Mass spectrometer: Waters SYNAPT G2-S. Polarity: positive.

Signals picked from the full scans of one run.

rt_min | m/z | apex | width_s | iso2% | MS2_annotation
0.63 | 110.0714 | 1.1e4 | 12 | - |
0.63 | 171.1491 | 6.4e3 | 20 | - |
0.71 | 104.1070 | 2.8e4 | 13 | - |
0.77 | 118.0865 | 7.2e5 | 17 | - |
0.77 | 365.1043 | 3.1e5 | 17 | - |
0.77 | 381.0780 | 2.0e5 | 20 | - |
0.77 | 162.1122 | 4.1e4 | 12 | - |
0.77 | 156.0420 | 8.2e3 | 22 | - |
0.77 | 169.9857 | 7.0e3 | 17 | - |
0.77 | 116.0705 | 6.5e3 | 17 | - |
0.77 | 140.0683 | 6.5e3 | 20 | - |
0.77 | 280.0919 | 5.3e3 | 24 | - |
0.77 | 103.0388 | 2.5e3 | 12 | - |
0.85 | 186.1056 | 2.1e4 | 13 | - |
0.85 | 230.0954 | 1.7e4 | 13 | - |
0.85 | 144.1018 | 1.6e4 | 17 | - |
0.85 | 252.0773 | 4.3e3 | 13 | - |
0.85 | 127.0324 | 3.6e3 | 13 | - |
0.85 | 370.0508 | 3.3e3 | 13 | - |
0.91 | 137.0460 | 7.5e5 | 15 | - |
0.91 | 159.0277 | 4.4e4 | 12 | - |
0.91 | 158.1176 | 4.1e4 | 25 | - |
0.91 | 613.1561 | 2.0e4 | 33 | 10 |
0.91 | 119.0352 | 2.0e4 | 20 | - |
0.91 | 635.1371 | 7.5e3 | 12 | - |
0.91 | 204.1229 | 6.9e3 | 12 | - |
0.91 | 229.1540 | 5.8e3 | 25 | - |
0.91 | 312.1149 | 5.3e3 | 12 | - |
0.91 | 385.1271 | 4.8e3 | 15 | - |
0.91 | 166.0857 | 4.2e3 | 25 | - |
0.91 | 330.0722 | 4.1e3 | 12 | - |
0.91 | 175.0014 | 3.2e3 | 12 | - |
0.91 | 241.1539 | 3.1e3 | 12 | - |
0.91 | 262.1309 | 2.7e3 | 12 | - |
0.99 | 308.0891 | 6.5e3 | 20 | - |
0.99 | 133.0317 | 3.4e3 | 12 | - |
0.99 | 179.0484 | 2.8e3 | 20 | - |
1.05 | 153.0407 | 1.4e5 | 20 | 1 |
1.05 | 136.0143 | 3.2e4 | 20 | - |
1.05 | 110.0350 | 2.6e4 | 20 | - |
1.05 | 177.9923 | 5.7e3 | 12 | - |
1.05 | 112.9561 | 5.0e3 | 20 | - |
1.05 | 233.9823 | 5.0e3 | 20 | - |
1.05 | 205.9868 | 4.9e3 | 12 | - |
1.05 | 128.9861 | 4.8e3 | 20 | - |
1.05 | 130.9666 | 4.4e3 | 15 | - |
1.05 | 298.5688 | 3.3e3 | 25 | - |
1.05 | 191.9729 | 2.9e3 | 12 | - |
1.05 | 110.9755 | 2.8e3 | 20 | - |
1.05 | 207.9674 | 2.6e3 | 15 | - |
1.05 | 115.9554 | 2.4e3 | 12 | - |
1.05 | 161.9609 | 2.4e3 | 12 | - |
1.10 | 248.1487 | 4.0e4 | 24 | - | CAR 4:0;O, C11H21NO5 [M+H]+
1.10 | 136.0757 | 2.5e4 | 15 | - |
1.10 | 119.0491 | 1.6e4 | 15 | - |
1.10 | 165.0545 | 1.4e4 | 15 | - |
1.10 | 307.0824 | 1.0e4 | 25 | - |
1.10 | 147.0441 | 1.0e4 | 15 | - |
1.10 | 130.0499 | 8.8e3 | 37 | - |
1.10 | 123.0434 | 7.3e3 | 15 | - |
1.10 | 290.1338 | 6.9e3 | 24 | - |
1.10 | 182.0812 | 6.4e3 | 15 | - |
1.10 | 484.1148 | 4.5e3 | 28 | - |
1.10 | 161.0924 | 4.4e3 | 24 | - |
1.10 | 355.0725 | 4.4e3 | 25 | - |
1.10 | 388.0182 | 3.1e3 | 12 | - |
1.10 | 275.5664 | 2.6e3 | 25 | - |
1.18 | 123.0553 | 4.3e5 | 20 | - |
1.18 | 267.0580 | 2.8e4 | 17 | - |
1.18 | 113.0345 | 7.1e3 | 17 | - |
1.18 | 238.9742 | 3.4e3 | 20 | - |
1.18 | 106.0286 | 3.2e3 | 20 | - |
1.18 | 225.9670 | 3.0e3 | 12 | - |
1.18 | 150.9815 | 2.9e3 | 17 | - |
1.18 | 315.9980 | 2.8e3 | 17 | - |
1.18 | 373.0543 | 2.4e3 | 20 | - |
1.32 | 223.0684 | 4.9e3 | 17 | - |
1.32 | 176.0655 | 4.3e3 | 17 | - |
1.32 | 132.1016 | 2.6e3 | 17 | - |
1.38 | 217.9867 | 3.5e3 | 17 | - |
1.38 | 175.9764 | 3.1e3 | 17 | - |
1.38 | 157.9660 | 2.8e3 | 17 | - |
1.46 | 175.0480 | 3.4e3 | 15 | - |
1.46 | 276.1433 | 2.3e3 | 15 | - |
1.52 | 137.0460 | 8.0e5 | 17 | - |
1.52 | 291.0691 | 8.6e4 | 17 | 2 |
1.52 | 152.0567 | 3.5e4 | 17 | - |
1.52 | 159.0275 | 3.2e4 | 17 | - |
1.52 | 269.0874 | 2.8e4 | 17 | - |
1.52 | 559.1475 | 2.7e4 | 17 | - | C20H24N8NaO10+
1.52 | 119.0353 | 2.1e4 | 17 | - |
1.52 | 110.0348 | 1.6e4 | 17 | - |
1.52 | 307.0427 | 1.0e4 | 20 | - |
1.52 | 262.9854 | 8.6e3 | 17 | - |
1.52 | 218.1382 | 7.7e3 | 17 | - |
1.52 | 249.9768 | 7.0e3 | 17 | - |
1.52 | 220.9979 | 5.8e3 | 20 | - |
1.52 | 140.0682 | 5.6e3 | 48 | - |
1.52 | 422.1004 | 5.3e3 | 17 | - |
1.52 | 174.9927 | 5.3e3 | 20 | - |
1.52 | 135.0299 | 4.6e3 | 17 | - |
1.52 | 356.0792 | 4.5e3 | 12 | - |
1.52 | 153.0655 | 4.4e3 | 20 | - |
1.52 | 191.9726 | 4.2e3 | 17 | - |
1.52 | 281.1056 | 3.8e3 | 20 | - |
1.52 | 290.0583 | 3.8e3 | 17 | - |
1.52 | 313.0506 | 3.4e3 | 20 | - |
1.52 | 136.0390 | 3.4e3 | 17 | - |
1.52 | 426.0449 | 3.3e3 | 17 | - |
1.52 | 321.9979 | 3.2e3 | 17 | - |
1.52 | 120.0194 | 2.6e3 | 17 | - |
1.52 | 208.9755 | 2.4e3 | 17 | - |
1.66 | 268.1035 | 1.7e4 | 13 | - |
1.66 | 160.0755 | 5.3e3 | 17 | - |
1.71 | 136.0619 | 2.3e4 | 13 | - |
1.71 | 262.1642 | 1.0e4 | 16 | - | CAR 5:0;O, C12H23NO5 [M+H]+
1.79 | 188.0703 | 5.9e4 | 33 | - |
1.79 | 146.0600 | 3.0e4 | 33 | - |
1.79 | 144.0806 | 1.0e4 | 33 | - |
1.79 | 478.1049 | 6.5e3 | 13 | - |
1.79 | 170.0603 | 4.6e3 | 45 | - |
1.79 | 151.9222 | 3.2e3 | 303 | - |
1.85 | 153.0406 | 1.7e4 | 13 | - |
1.85 | 173.0788 | 4.3e3 | 29 | - |
1.85 | 136.0140 | 2.9e3 | 17 | - |
1.93 | 120.0807 | 1.0e6 | 15 | - | C8H10N+
1.93 | 290.1585 | 6.2e4 | 15 | - | CAR 6:1;O2, C13H23NO6 [M+H]+
1.93 | 166.0860 | 6.1e4 | 15 | - | Phenylalanine, C9H11NO2 [M+H]+
1.93 | 119.0700 | 7.5e3 | 20 | - |
1.93 | 186.1054 | 3.3e3 | 12 | - |
1.99 | 250.0927 | 5.5e4 | 12 | - |
1.99 | 136.0617 | 2.9e4 | 17 | - |
1.99 | 245.0988 | 1.5e4 | 17 | - |
1.99 | 155.0029 | 4.3e3 | 25 | - |
1.99 | 184.0956 | 2.8e3 | 20 | - |
1.99 | 230.0956 | 2.4e3 | 20 | - |
2.05 | 381.0835 | 4.6e4 | 20 | - |
2.05 | 229.1537 | 1.1e4 | 16 | - |
2.05 | 217.1041 | 1.1e4 | 17 | - |
2.05 | 116.0706 | 8.1e3 | 16 | - |
2.05 | 157.0833 | 6.1e3 | 20 | - |
2.05 | 156.0954 | 4.3e3 | 25 | - |
2.05 | 202.1069 | 3.8e3 | 16 | - |
2.13 | 188.0704 | 3.2e5 | 12 | - |
2.13 | 146.0599 | 1.5e5 | 12 | - |
2.13 | 144.0805 | 5.0e4 | 17 | - |
2.13 | 118.0650 | 4.5e4 | 12 | - |
2.13 | 133.0758 | 2.6e4 | 12 | - |
2.13 | 170.0595 | 2.0e4 | 20 | - |
2.13 | 316.2106 | 1.8e4 | 24 | - |
2.13 | 291.1623 | 1.3e4 | 13 | - |
2.13 | 276.1572 | 1.2e4 | 13 | - |
2.13 | 143.0727 | 1.0e4 | 25 | - |
2.13 | 159.0916 | 9.7e3 | 20 | - |
2.13 | 321.1505 | 5.3e3 | 12 | - |
2.13 | 205.0966 | 5.0e3 | 12 | - |
2.13 | 130.0651 | 4.4e3 | 25 | - |
2.13 | 231.1198 | 3.3e3 | 24 | - |
2.19 | 305.1558 | 2.4e5 | 17 | - |
2.19 | 195.0355 | 4.5e4 | 13 | - |
2.19 | 132.1018 | 2.7e4 | 13 | - |
2.19 | 116.9680 | 1.3e4 | 17 | - |
2.19 | 283.1736 | 6.1e3 | 29 | - |
2.19 | 263.1383 | 5.1e3 | 25 | - |
2.19 | 193.1381 | 4.9e3 | 17 | - |
2.27 | 349.1819 | 2.9e5 | 12 | - |
2.27 | 327.2001 | 1.6e4 | 12 | - |
2.27 | 275.1453 | 6.4e3 | 17 | - |
2.27 | 133.0859 | 5.0e3 | 12 | - |
2.27 | 177.1118 | 2.9e3 | 17 | - |
2.33 | 461.2514 | 3.2e3 | 17 | - |
2.33 | 245.1351 | 3.0e3 | 12 | - |
2.41 | 407.1864 | 5.7e3 | 12 | - |
2.47 | 437.2333 | 2.1e5 | 12 | - |
2.47 | 179.0636 | 7.4e4 | 12 | - |
2.47 | 415.2516 | 1.8e4 | 17 | - |
2.47 | 215.1249 | 7.8e3 | 17 | - |
2.47 | 289.1608 | 3.2e3 | 12 | - |
2.61 | 481.2592 | 3.3e5 | 12 | - |
2.61 | 459.2773 | 2.7e4 | 12 | - |
2.67 | 495.2385 | 5.6e3 | 17 | - |
2.67 | 365.2305 | 3.6e3 | 17 | - |
2.67 | 391.1921 | 2.5e3 | 40 | - |
2.75 | 525.2852 | 1.2e5 | 17 | - |
2.75 | 503.3034 | 1.2e4 | 17 | - |
2.75 | 541.2578 | 4.6e3 | 17 | - |
2.81 | 225.1092 | 2.8e3 | 40 | - |
2.94 | 569.3116 | 1.1e5 | 17 | - |
2.94 | 547.3297 | 1.2e4 | 25 | - |
2.94 | 479.2432 | 2.4e3 | 17 | - |
3.22 | 613.3371 | 9.7e4 | 17 | - |
3.22 | 318.1639 | 8.1e4 | 17 | - |
3.28 | 216.1226 | 3.2e3 | 25 | - |
3.28 | 120.0809 | 2.8e3 | 40 | - |
3.42 | 363.2148 | 7.6e3 | 12 | - |
3.47 | 340.1766 | 1.4e5 | 12 | - |
3.47 | 657.3631 | 8.3e4 | 12 | - |
3.47 | 239.0887 | 4.7e3 | 15 | - |
3.47 | 481.2598 | 4.2e3 | 32 | - |
3.55 | 273.1670 | 4.1e3 | 20 | - |
3.61 | 229.1410 | 3.2e3 | 28 | - |
3.61 | 347.1664 | 2.8e3 | 17 | - |
3.75 | 165.0480 | 4.6e3 | 13 | - |
3.83 | 362.1897 | 1.4e5 | 12 | - |
3.83 | 701.3891 | 5.1e4 | 12 | - |
3.83 | 370.1742 | 7.6e3 | 12 | - |
3.83 | 525.2849 | 4.4e3 | 12 | - |
3.83 | 569.3100 | 4.1e3 | 23 | - |
3.83 | 133.0860 | 2.6e3 | 23 | - |
4.02 | 250.8994 | 2.5e3 | 153 | - |
4.08 | 113.9637 | 9.6e3 | 316 | - |
4.22 | 384.2025 | 1.2e5 | 13 | - |
4.22 | 243.0872 | 1.2e4 | 16 | - |
4.22 | 746.4184 | 8.8e3 | 13 | - |
4.22 | 185.1148 | 5.4e3 | 16 | - |
4.22 | 569.3117 | 3.0e3 | 13 | - |
4.22 | 525.2862 | 2.4e3 | 16 | - |
4.36 | 179.0638 | 5.2e3 | 16 | - |
4.69 | 406.2153 | 5.7e4 | 16 | - |
4.69 | 395.2253 | 6.0e3 | 16 | - |
4.88 | 167.9170 | 2.8e3 | 312 | - |
5.16 | 229.1406 | 7.4e3 | 13 | - |
5.16 | 268.9098 | 7.4e3 | 235 | - |
5.16 | 208.9433 | 3.8e3 | 211 | - |
5.16 | 191.9398 | 2.9e3 | 250 | - |
5.24 | 137.9876 | 8.8e3 | 276 | - |
5.29 | 428.2279 | 5.4e4 | 16 | - |
5.29 | 417.2369 | 8.1e3 | 16 | - |
5.29 | 203.0633 | 5.8e3 | 16 | - |
5.29 | 436.2135 | 4.3e3 | 20 | - |
5.35 | 190.9330 | 9.5e3 | 259 | - |
5.43 | 245.8938 | 3.3e3 | 235 | - |
5.49 | 195.9118 | 9.2e3 | 247 | - |
5.49 | 218.9276 | 3.2e3 | 243 | - |
5.49 | 236.9382 | 2.6e3 | 243 | - |
5.57 | 755.3648 | 2.9e3 | 16 | - |
5.70 | 233.0777 | 5.1e3 | 15 | - |
5.82 | 657.3608 | 2.9e3 | 20 | - |
6.10 | 133.0859 | 2.9e3 | 41 | - |
6.18 | 427.2210 | 4.7e3 | 29 | - |
6.24 | 618.2767 | 5.4e3 | 21 | - |
6.24 | 596.2963 | 4.7e3 | 21 | - |
6.30 | 496.2700 | 9.2e3 | 21 | - |
6.30 | 554.2726 | 5.6e3 | 16 | - |
6.30 | 849.8370 | 2.6e3 | 21 | - |
6.39 | 756.5495 | 5.9e3 | 37 | 27 |
6.45 | 186.1052 | 3.6e3 | 17 | - |
6.45 | 478.3257 | 3.2e3 | 17 | - |
6.45 | 738.5021 | 3.0e3 | 56 | - |
6.53 | 828.5472 | 1.0e4 | 17 | - |
6.53 | 780.5489 | 5.2e3 | 33 | - |
6.53 | 804.5476 | 5.0e3 | 26 | - |
6.53 | 830.5618 | 3.8e3 | 33 | - |
6.59 | 480.2752 | 8.0e5 | 17 | 7 |
6.59 | 462.2649 | 4.1e5 | 17 | - |
6.59 | 538.2776 | 2.8e5 | 17 | - |
6.59 | 554.2436 | 6.5e4 | 17 | - |
6.59 | 337.2512 | 4.9e4 | 17 | - |
6.59 | 560.2595 | 4.4e4 | 17 | - |
6.59 | 806.5644 | 3.2e4 | 30 | - | PC 38:6, C46H80NO8P [M+H]+
6.59 | 520.2672 | 3.1e4 | 17 | - |
6.59 | 355.2618 | 2.6e4 | 16 | - |
6.59 | 569.2074 | 2.6e4 | 17 | - |
6.59 | 502.2564 | 1.9e4 | 12 | - |
6.59 | 572.2149 | 1.7e4 | 17 | - |
6.59 | 570.2126 | 1.7e4 | 21 | - |
6.59 | 319.2409 | 1.4e4 | 12 | - |
6.59 | 126.0218 | 1.3e4 | 12 | - |
6.59 | 574.2129 | 7.9e3 | 16 | - |
6.59 | 551.1966 | 6.8e3 | 12 | - |
6.59 | 802.4010 | 6.6e3 | 17 | - |
6.59 | 832.5793 | 5.2e3 | 38 | - |
6.59 | 552.2017 | 4.9e3 | 16 | - |
6.59 | 128.0618 | 4.5e3 | 16 | - |
6.59 | 813.8897 | 4.2e3 | 21 | - |
6.59 | 576.2322 | 3.6e3 | 12 | - |
6.59 | 563.2276 | 3.5e3 | 12 | - |
6.59 | 536.2320 | 3.3e3 | 16 | - |
6.59 | 815.3955 | 3.2e3 | 17 | - |
6.59 | 199.1475 | 3.1e3 | 16 | - |
6.67 | 498.2856 | 2.0e5 | 26 | - |
6.67 | 450.2647 | 2.1e4 | 21 | - |
6.67 | 508.2541 | 4.6e3 | 16 | - |
6.67 | 794.4126 | 3.6e3 | 21 | - |
6.67 | 223.1481 | 3.2e3 | 30 | - |
6.67 | 165.0696 | 2.8e3 | 16 | - |
6.74 | 536.2619 | 1.1e5 | 16 | - | C26H43NO7S [M+Na]+
6.74 | 478.2596 | 6.4e4 | 21 | - |
6.74 | 514.2804 | 3.2e4 | 12 | - |
6.74 | 460.2492 | 2.8e4 | 21 | - |
6.74 | 335.2355 | 1.1e4 | 21 | - |
6.74 | 353.2458 | 9.3e3 | 26 | - |
6.74 | 458.3610 | 7.0e3 | 21 | - |
6.74 | 430.2926 | 6.2e3 | 33 | - |
6.80 | 496.2701 | 1.8e5 | 21 | - | C26H42NO6S+
6.80 | 552.2277 | 2.8e4 | 21 | - |
6.80 | 558.2437 | 2.8e4 | 26 | - |
6.80 | 791.5354 | 4.0e3 | 43 | - |
6.88 | 359.2566 | 1.0e4 | 14 | - |
6.88 | 567.1917 | 8.8e3 | 17 | - |
6.88 | 503.2972 | 8.8e3 | 21 | - |
6.88 | 485.2856 | 6.2e3 | 17 | - |
6.88 | 315.1769 | 5.5e3 | 21 | - |
6.88 | 525.2793 | 5.2e3 | 17 | - |
6.88 | 441.2981 | 3.8e3 | 21 | - |
6.88 | 447.3074 | 3.6e3 | 17 | - |
6.94 | 518.2515 | 3.0e4 | 14 | - |
6.94 | 407.2016 | 1.1e4 | 21 | - |
6.94 | 373.2540 | 4.2e3 | 21 | - |
6.94 | 538.2456 | 3.5e3 | 42 | - |
6.94 | 276.5990 | 2.6e3 | 21 | - |
7.02 | 461.2881 | 2.4e4 | 14 | - |
7.02 | 213.1458 | 1.0e4 | 14 | - |
7.08 | 417.2799 | 7.4e3 | 17 | - |
7.08 | 544.2640 | 6.2e3 | 42 | - |
7.08 | 255.2100 | 4.6e3 | 12 | - |
7.08 | 523.2860 | 4.5e3 | 35 | - |
7.08 | 185.0971 | 4.1e3 | 26 | - |
7.17 | 475.3364 | 1.2e4 | 30 | - |
7.17 | 551.1970 | 1.1e4 | 38 | - |
7.17 | 570.2137 | 1.1e4 | 42 | - |
7.17 | 569.2089 | 8.8e3 | 33 | - |
7.17 | 471.3076 | 6.8e3 | 21 | - |
7.17 | 461.3067 | 6.1e3 | 21 | - |
7.17 | 505.3318 | 5.7e3 | 25 | - |
7.17 | 435.2869 | 3.9e3 | 33 | - |
7.17 | 533.1856 | 3.8e3 | 26 | - |
7.23 | 221.1142 | 8.9e4 | 21 | - |
7.23 | 391.2069 | 5.4e4 | 17 | - |
7.23 | 489.3176 | 2.3e4 | 12 | - |
7.23 | 511.3000 | 1.9e4 | 17 | - |
7.23 | 261.1089 | 1.4e4 | 21 | - |
7.23 | 487.3019 | 4.2e3 | 30 | - |
7.23 | 382.2904 | 3.3e3 | 17 | - |
7.23 | 425.3031 | 3.1e3 | 21 | - |
7.23 | 469.2911 | 2.7e3 | 47 | - |
7.23 | 351.2139 | 2.6e3 | 35 | - |
7.23 | 549.3580 | 2.6e3 | 17 | - |
7.23 | 509.2838 | 2.6e3 | 51 | - |
7.29 | 355.2616 | 4.2e5 | 16 | - |
7.29 | 373.2719 | 2.9e5 | 16 | - |
7.29 | 337.2512 | 1.0e5 | 35 | - |
7.29 | 263.1632 | 1.9e4 | 16 | - |
7.29 | 159.1166 | 1.6e4 | 16 | - |
7.29 | 522.2814 | 1.4e4 | 38 | - |
7.29 | 375.2120 | 1.3e4 | 30 | - |
7.29 | 199.1477 | 9.7e3 | 30 | - |
7.29 | 128.0618 | 9.0e3 | 30 | - |
7.29 | 466.2797 | 8.7e3 | 21 | - |
7.29 | 145.1010 | 7.8e3 | 33 | - |
7.29 | 185.1320 | 6.3e3 | 47 | - |
7.29 | 173.1321 | 6.2e3 | 16 | - |
7.29 | 157.1007 | 5.6e3 | 35 | - |
7.29 | 223.1473 | 5.2e3 | 37 | - |
7.29 | 211.1474 | 5.1e3 | 42 | - |
7.29 | 115.0541 | 5.0e3 | 42 | - |
7.29 | 131.0854 | 4.9e3 | 30 | - |
7.29 | 161.1322 | 4.9e3 | 16 | - |
7.29 | 133.1010 | 4.8e3 | 16 | - |
7.29 | 147.1165 | 4.6e3 | 16 | - |
7.29 | 309.2559 | 4.6e3 | 21 | - |
7.29 | 143.0850 | 4.5e3 | 30 | - |
7.29 | 119.0855 | 4.2e3 | 38 | - |
7.29 | 203.1423 | 4.2e3 | 21 | - |
7.29 | 197.1319 | 3.6e3 | 33 | - |
7.29 | 453.2970 | 3.5e3 | 21 | - |
7.29 | 504.2702 | 3.5e3 | 25 | - |
7.29 | 175.1479 | 3.4e3 | 38 | - |
7.29 | 135.1167 | 3.4e3 | 30 | - |
7.29 | 129.0692 | 3.2e3 | 38 | - |
7.29 | 201.1633 | 3.0e3 | 38 | - |
7.29 | 463.3034 | 2.9e3 | 35 | - |
7.29 | 237.1632 | 2.6e3 | 30 | - |
7.29 | 117.0698 | 2.6e3 | 35 | - |
7.29 | 419.2398 | 2.5e3 | 35 | - |
7.29 | 118.0651 | 2.5e3 | 46 | - |
7.29 | 295.2408 | 2.5e3 | 25 | - |
7.37 | 429.2590 | 8.5e4 | 21 | - |
7.37 | 319.2406 | 2.9e4 | 38 | - |
7.37 | 520.2673 | 2.7e4 | 33 | - |
7.37 | 516.2956 | 2.2e4 | 30 | 10 |
7.37 | 209.1318 | 1.7e4 | 35 | - |
7.37 | 502.2565 | 1.1e4 | 30 | - |
7.37 | 484.2460 | 1.1e4 | 30 | 24 |
7.37 | 395.2529 | 7.1e3 | 30 | - |
7.37 | 141.0697 | 6.4e3 | 35 | - |
7.37 | 165.0695 | 5.1e3 | 30 | - |
7.37 | 359.2182 | 4.7e3 | 21 | - |
7.37 | 155.0851 | 4.3e3 | 35 | - |
7.37 | 279.1093 | 4.1e3 | 30 | - |
7.37 | 225.1630 | 4.0e3 | 35 | - |
7.37 | 259.0949 | 3.2e3 | 17 | - |
7.37 | 293.2249 | 3.1e3 | 30 | - |
7.37 | 533.3223 | 3.1e3 | 26 | - |
7.37 | 253.1943 | 3.0e3 | 42 | - |
7.37 | 295.2046 | 2.9e3 | 30 | - |
7.37 | 260.5944 | 2.7e3 | 21 | - |
7.37 | 518.2219 | 2.7e3 | 26 | - |
7.37 | 483.2699 | 2.7e3 | 43 | - |
7.37 | 208.0637 | 2.7e3 | 26 | - |
